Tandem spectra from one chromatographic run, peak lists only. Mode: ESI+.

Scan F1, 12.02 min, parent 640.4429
strong (>30%): 640.4423
medium (5-30%): 173.1520 174.1585
weak (<5%): 115.1126 172.0356 185.1307 231.1925 371.2371 387.2712 429.2821 544.3954 601.4216 637.2771 638.4044

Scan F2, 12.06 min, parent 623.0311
strong (>30%): 393.9699 477.9902 540.0045 558.0117 623.0323
medium (5-30%): 204.9760 309.9463 331.9552 351.9622 373.9739 395.9672 415.9622 455.9869 475.9971

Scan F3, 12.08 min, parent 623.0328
strong (>30%): 540.0035 623.0268
medium (5-30%): 158.9643 190.9730 351.9575 353.9617 393.9786 413.9750 415.9747 455.9852 475.9949 477.9944 541.0038 558.0162

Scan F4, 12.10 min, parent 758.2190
strong (>30%): 167.0562 239.0952 299.0615 359.0294
medium (5-30%): 225.0421 240.0951 281.0514 300.0637 301.0587 355.0701 360.0269 415.0371 429.0895 503.1055

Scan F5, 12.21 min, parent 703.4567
strong (>30%): 703.4554
medium (5-30%): 119.0868 129.0567 161.1280 333.0190 447.3144 569.3742 658.2717 661.0110

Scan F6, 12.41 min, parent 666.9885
strong (>30%): 173.1535
medium (5-30%): 157.1171 174.1613 190.0499 272.1986 294.0467 335.0608 347.2812 353.0594 368.9959 429.2965 621.4230 665.2407 665.3029

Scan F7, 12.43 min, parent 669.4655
strong (>30%): 669.4657
medium (5-30%): 115.1130 173.1532
weak (<5%): 123.0467 231.1912 248.2115 301.0869 371.2378 427.3062 429.2836 546.3659 621.4308 667.2862 667.3651

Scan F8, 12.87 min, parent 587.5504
strong (>30%): 587.5461
weak (<5%): 158.9682 284.0787 335.1589 358.0948 527.4344

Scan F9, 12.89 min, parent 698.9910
strong (>30%): 698.9865
medium (5-30%): 99.0854 173.1493 214.1591 219.0622 231.2032 255.1500 311.2202 371.2546 429.2723 504.9663 655.2047 696.2964 697.2791

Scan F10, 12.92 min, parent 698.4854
strong (>30%): 698.4857
medium (5-30%): 173.1528 185.1386 231.1926 429.2812
weak (<5%): 115.1102 133.0830 249.2102 289.2401 297.0822 309.1306 347.2761 369.7628 445.3150

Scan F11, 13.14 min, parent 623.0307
strong (>30%): 477.9891 540.0040 558.0178 623.0314
medium (5-30%): 289.9418 331.9552 351.9604 393.9700 413.9757 415.9706 455.9867 457.9812 475.9933 541.0065

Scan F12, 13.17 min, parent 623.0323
strong (>30%): 477.9892 540.0061 558.0168 623.0319
medium (5-30%): 289.9434 331.9532 351.9595 393.9696 413.9778 415.9728 455.9876 457.9869 475.9921 541.0084

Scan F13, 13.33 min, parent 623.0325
strong (>30%): 477.9889 540.0059 558.0170 623.0322
medium (5-30%): 289.9440 331.9541 351.9603 393.9704 413.9779 415.9724 455.9868 457.9832 475.9920 541.0099

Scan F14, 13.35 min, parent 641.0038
strong (>30%): 113.1066 215.1220 244.1326 306.0959 358.1844 402.3172 448.9437 484.8318 485.7328 513.7624 523.9346 602.0439 622.0311 623.0380

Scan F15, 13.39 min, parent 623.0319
strong (>30%): 477.9885 540.0060 558.0170 623.0328
medium (5-30%): 289.9440 331.9529 351.9597 353.9543 393.9705 413.9762 415.9709 455.9873 475.9930 541.0084

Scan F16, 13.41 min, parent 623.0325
strong (>30%): 477.9889 540.0056 558.0173 623.0313
medium (5-30%): 289.9425 331.9553 351.9589 393.9707 413.9774 415.9723 455.9866 457.9837 475.9925 541.0090

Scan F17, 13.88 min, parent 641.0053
strong (>30%): 602.0270 603.0306
medium (5-30%): 229.1584 234.0398 372.9832 454.7788 600.8851

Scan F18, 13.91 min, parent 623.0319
strong (>30%): 477.9889 540.0062 558.0172 623.0317
medium (5-30%): 289.9451 331.9543 351.9598 393.9706 413.9781 415.9733 455.9869 457.9840 475.9934 541.0084

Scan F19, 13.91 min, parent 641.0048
strong (>30%): 602.0194
medium (5-30%): 102.0578 152.0555 174.0369 211.1520 414.8899 462.8552 475.7896 486.8638 539.9929 603.0198

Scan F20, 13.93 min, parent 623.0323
strong (>30%): 477.9891 540.0067 558.0161 623.0316
medium (5-30%): 289.9431 331.9540 351.9604 393.9701 413.9765 415.9729 455.9875 457.9838 475.9944 541.0082

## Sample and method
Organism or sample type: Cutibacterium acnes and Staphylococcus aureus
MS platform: maXis
Method: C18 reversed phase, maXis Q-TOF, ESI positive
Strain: KPA171202 and JE2
Extract: methanol-water (4:1)
Treatment: coculture
Material: culture XAD16 extract
Medium: BHI with XAD16
Setting: anaerobic
Data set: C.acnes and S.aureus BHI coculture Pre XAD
